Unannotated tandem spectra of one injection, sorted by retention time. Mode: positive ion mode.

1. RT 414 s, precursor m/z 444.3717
95.086 5
99.044 14
105.069 3
107.086 3
109.101 5
119.085 4
121.101 4
123.118 3
133.101 7
135.117 3
147.117 6
161.132 5
163.148 2
245.227 13
263.238 11
264.239 3
307.265 100
308.268 19
309.269 2
325.275 15
326.276 4
444.370 59

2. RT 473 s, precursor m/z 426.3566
91.056 1
95.085 5
109.102 3
119.087 2
121.102 2
123.115 2
133.101 1
135.117 2
137.131 1
147.116 1
149.135 1
151.148 1
163.146 2
307.263 100
308.267 23
309.270 2
426.357 20

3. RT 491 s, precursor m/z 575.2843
455.336 15
456.342 6
573.353 5
575.286 100

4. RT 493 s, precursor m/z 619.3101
499.356 9
500.361 3
539.357 4
617.369 3
619.308 100

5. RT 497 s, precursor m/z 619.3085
499.357 10
619.310 100

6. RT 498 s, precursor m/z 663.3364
543.384 4
544.395 2
563.402 2
663.337 100

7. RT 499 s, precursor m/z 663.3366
543.381 3
544.386 3
561.403 2
663.336 100

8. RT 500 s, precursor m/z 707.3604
133.085 2
333.189 2
587.417 3
605.428 3
606.432 2
607.430 3
707.361 100

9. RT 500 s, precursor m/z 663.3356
177.110 6
543.390 6
544.380 3
563.413 4
663.335 100

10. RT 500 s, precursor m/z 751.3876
650.450 6
651.446 4
751.384 100

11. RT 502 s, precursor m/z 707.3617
133.088 4
587.412 3
605.414 4
606.418 5
607.434 4
707.360 100

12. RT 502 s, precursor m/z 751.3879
650.444 7
651.457 5
751.388 100

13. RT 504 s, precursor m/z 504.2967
102.091 5
218.061 7
283.263 100
284.265 24
285.270 5
311.028 4
380.311 10
381.100 4
437.144 4
504.301 20

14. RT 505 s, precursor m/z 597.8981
133.086 65
144.078 35
177.114 17
188.104 23
213.219 16
221.140 23
333.190 20
375.199 18
517.373 54
518.367 24
595.384 100
596.381 80

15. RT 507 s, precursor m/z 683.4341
605.430 4
683.435 100

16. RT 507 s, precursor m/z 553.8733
133.085 32
144.075 11
166.088 18
177.111 41
333.190 15
375.200 13
377.215 22
551.354 100
552.361 47

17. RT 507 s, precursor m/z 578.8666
133.087 14
177.117 9
377.218 18
578.867 100

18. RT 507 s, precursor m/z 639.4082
561.399 2
639.409 100

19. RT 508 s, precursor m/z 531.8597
124.080 22
133.086 100
134.089 21
135.101 22
144.080 73
155.097 23
177.113 65
188.105 25
210.114 25
221.140 22
289.162 63
333.187 63
334.196 23
377.211 49
419.223 22
421.242 22
529.367 27

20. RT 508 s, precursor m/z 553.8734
133.086 11
144.077 16
166.088 6
177.115 14
188.106 5
257.249 5
287.149 6
333.191 13
334.186 5
375.203 6
463.262 6
465.256 5
551.354 100
552.359 56

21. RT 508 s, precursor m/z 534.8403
133.084 7
144.076 3
166.091 4
177.111 9
188.105 3
289.165 3
333.194 6
375.204 4
377.214 7
525.281 5
531.831 4
532.390 3
534.840 100

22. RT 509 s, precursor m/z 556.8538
133.084 16
177.115 10
255.234 9
333.184 9
556.853 100

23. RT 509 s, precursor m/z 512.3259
133.086 5
144.076 6
166.091 3
177.111 5
221.143 2
233.071 1
289.164 5
309.281 2
310.191 2
331.173 2
333.192 5
334.190 1
377.218 3
385.249 2
421.248 2
463.254 2
487.803 2
507.274 3
509.318 4
509.814 3
510.322 2
512.325 100

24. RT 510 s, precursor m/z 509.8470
133.085 25
144.076 12
166.090 6
171.059 6
177.111 28
200.103 6
221.137 12
289.164 12
309.278 6
311.295 10
333.188 19
334.191 6
377.213 14
385.256 6
419.226 8
421.224 10
481.263 7
507.329 100
508.333 46

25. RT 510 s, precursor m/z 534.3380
133.083 11
144.074 7
166.088 9
177.113 5
333.193 8
375.203 5
531.386 9
532.395 11
534.338 100

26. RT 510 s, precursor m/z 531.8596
133.084 100
144.077 93
289.161 80
333.188 62

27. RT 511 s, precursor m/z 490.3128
133.086 4
144.077 4
166.087 3
177.113 8
188.102 3
218.100 2
257.251 2
289.162 5
333.188 7
375.203 3
377.218 5
385.256 2
419.222 2
465.793 2
471.324 2
481.260 3
487.304 6
487.362 5
487.806 3
488.314 2
488.360 4
490.311 100

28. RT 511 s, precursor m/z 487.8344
102.069 25
117.090 17
121.061 16
133.086 100
144.076 32
155.098 19
166.088 26
177.112 88
221.140 50
233.064 17
289.163 42
309.279 23
331.166 25
333.189 52
375.200 20
376.212 19
377.210 33
385.253 29
399.277 21
419.224 18
481.262 21

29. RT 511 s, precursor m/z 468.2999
117.091 4
133.085 7
144.075 4
166.093 3
177.112 8
221.136 3
233.069 2
289.163 4
290.165 2
333.188 6
334.189 3
375.201 2
377.210 3
385.171 2
421.255 2
437.235 2
465.292 8
465.791 5
466.301 2
466.797 2
468.299 100

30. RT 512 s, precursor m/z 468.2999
102.068 5
133.085 12
144.077 6
166.091 3
177.112 7
221.139 4
277.100 3
287.143 3
289.161 5
331.167 3
333.189 7
375.200 4
377.213 6
393.206 3
399.268 4
420.228 3
421.237 3
437.242 3
465.303 3
465.797 7
466.295 5
468.298 100

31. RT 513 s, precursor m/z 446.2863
133.087 8
144.075 5
177.114 5
188.099 3
189.043 3
283.265 13
284.267 3
289.167 3
331.168 3
333.196 5
375.201 4
421.763 2
437.235 4
443.280 6
443.331 7
443.780 3
444.336 6
446.287 100

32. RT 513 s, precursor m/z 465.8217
133.085 3
144.075 2
156.075 4
166.090 2
177.112 9
199.094 3
215.088 2
221.146 2
261.135 2
289.163 5
333.189 6
337.162 3
377.198 4
378.198 2
419.224 3
437.238 2
463.303 100
464.306 44

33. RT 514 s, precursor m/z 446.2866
133.083 8
144.079 6
177.111 7
283.262 21
284.270 7
289.165 6
333.189 13
375.196 6
377.223 5
443.285 9
443.330 14
444.336 12
446.285 100

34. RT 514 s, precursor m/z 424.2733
133.086 8
309.280 57
310.285 11
324.326 23
378.224 6
385.181 18
421.766 6
424.272 100

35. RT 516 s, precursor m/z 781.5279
781.411 1
781.528 100

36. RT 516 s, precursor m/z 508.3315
244.085 4
309.279 100
310.283 27
311.289 5
381.194 3
421.230 3
428.377 3
429.384 3
508.333 30

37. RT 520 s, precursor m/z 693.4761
693.477 100

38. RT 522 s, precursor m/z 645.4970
133.086 100
169.195 35
177.114 80
221.138 32
257.248 32
258.254 18
459.286 20
627.463 25

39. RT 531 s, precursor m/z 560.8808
102.065 54
133.087 100
144.077 79
166.090 64
177.112 46
188.105 36
210.118 27
221.138 51
289.164 52
333.189 50
375.197 38
377.217 63

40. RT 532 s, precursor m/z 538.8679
133.086 100
134.089 17
144.077 54
166.090 72
177.111 70
178.120 18
188.102 49
210.115 19
287.143 17
289.167 50
333.188 93
377.214 38
378.221 30
419.222 24
421.243 32
463.246 23
525.283 20

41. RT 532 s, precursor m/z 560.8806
133.087 93
144.077 29
166.087 38
177.115 100
333.183 51
377.214 27

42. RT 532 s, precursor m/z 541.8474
133.086 9
134.089 3
144.075 9
177.110 8
283.263 11
289.164 4
333.191 5
375.201 4
419.233 4
421.245 4
525.290 6
538.843 4
541.847 100

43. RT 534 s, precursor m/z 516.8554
102.064 21
133.087 92
144.076 84
146.089 18
166.089 20
177.114 100
188.104 36
221.137 33
289.161 42
309.189 19
311.293 19
332.167 20
333.191 68
349.190 18
375.202 24
377.216 64
421.243 21
429.288 19
430.388 19

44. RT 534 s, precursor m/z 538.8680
102.067 31
133.086 100
144.076 94
166.090 55
177.112 35
289.165 37
315.295 25
333.188 56
375.201 34
377.218 51
523.266 28
525.297 42

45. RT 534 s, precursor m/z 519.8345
133.086 6
144.078 4
166.090 3
177.111 6
188.102 4
221.137 2
289.167 5
333.186 5
334.193 3
377.216 7
378.223 2
399.266 2
415.146 2
419.227 2
451.155 2
507.268 3
516.821 7
517.371 31
519.834 100

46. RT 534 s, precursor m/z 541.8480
133.084 9
144.076 15
166.090 15
177.115 9
215.127 27
216.128 9
221.137 9
283.264 43
311.290 9
333.189 11
377.212 14
541.849 100

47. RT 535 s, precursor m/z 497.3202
133.086 8
144.076 6
166.091 3
177.110 6
221.136 1
283.265 1
287.146 1
289.161 4
331.176 2
333.187 5
334.189 2
375.205 2
377.214 5
413.289 1
419.226 2
443.307 2
481.254 3
494.311 2
494.810 3
497.319 100

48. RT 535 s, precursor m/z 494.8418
131.070 14
133.086 88
144.076 55
155.100 15
166.090 51
177.112 100
188.101 15
221.138 19
233.072 12
261.141 15
289.161 31
333.188 49
334.193 18
349.192 12
375.198 13
377.213 43
413.285 12
421.240 21
429.282 16
463.254 16
481.258 19
482.267 12

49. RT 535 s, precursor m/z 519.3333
133.083 10
144.078 11
162.989 3
166.089 3
177.110 3
188.099 4
221.137 3
289.159 5
333.190 4
359.214 3
375.193 3
377.215 3
419.223 3
421.240 4
516.320 3
516.832 4
517.373 29
519.332 100

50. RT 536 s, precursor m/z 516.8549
133.086 69
134.089 49
144.074 73
166.083 30
177.112 100
289.165 33
333.185 57
375.204 26
463.247 26

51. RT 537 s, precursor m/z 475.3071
133.084 5
144.077 4
166.090 1
177.111 5
221.135 2
233.074 1
289.160 1
290.167 1
311.291 2
333.188 2
371.244 1
377.215 2
385.250 1
413.277 1
421.241 1
437.242 1
472.294 4
472.794 2
473.344 11
475.307 100

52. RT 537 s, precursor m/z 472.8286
133.084 100
134.092 14
144.076 34
166.092 23
177.113 87
188.099 18
221.138 30
222.139 18
287.146 18
289.163 37
311.295 19
333.188 53
334.191 17
375.194 23
377.222 54
419.232 20
421.240 16
437.234 14
450.295 29
463.248 14

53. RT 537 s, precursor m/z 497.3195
133.085 6
144.074 4
166.093 5
177.114 7
289.166 4
333.188 6
481.264 3
495.305 3
497.319 100

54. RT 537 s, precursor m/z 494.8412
133.087 100
144.075 52
177.114 97
188.102 33
283.268 40
289.164 38
333.188 65
377.215 53
419.221 61
427.209 52

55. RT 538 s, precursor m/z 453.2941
133.086 5
144.075 3
166.090 4
177.113 6
199.087 2
221.137 5
289.167 3
321.128 2
333.190 6
371.240 2
377.219 6
393.211 2
437.233 3
450.787 3
451.284 3
451.790 3
453.293 100

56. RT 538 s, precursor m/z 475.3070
133.086 9
144.075 3
166.088 3
177.114 5
289.164 6
331.190 4
333.189 4
375.223 6
378.215 3
399.273 3
419.222 4
472.293 5
472.801 3
473.344 19
475.306 100

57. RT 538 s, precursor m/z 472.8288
133.085 100
144.076 66
166.086 45
177.111 86
188.101 36
289.167 37
333.191 71
377.215 47
378.227 28
437.228 29

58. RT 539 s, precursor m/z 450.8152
102.068 37
117.093 42
133.087 84
144.078 47
166.089 58
177.112 100
178.114 32
207.058 25
221.140 42
233.074 29
289.160 61
333.187 50
334.201 38
347.166 28
375.199 33
377.217 48
378.219 29
419.225 37
421.240 27
428.278 28
435.215 31
437.237 74

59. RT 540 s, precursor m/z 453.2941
133.088 5
166.092 4
177.111 9
289.161 4
333.187 5
377.215 7
437.232 4
450.788 5
453.293 100

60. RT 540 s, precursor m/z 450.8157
133.084 92
144.076 64
177.111 100
221.144 41
233.078 41
333.187 86

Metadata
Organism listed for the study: Homo sapiens
Instrument: maXis
Material: child mattress dust
Health: no asthma
Project: Mattress Dust
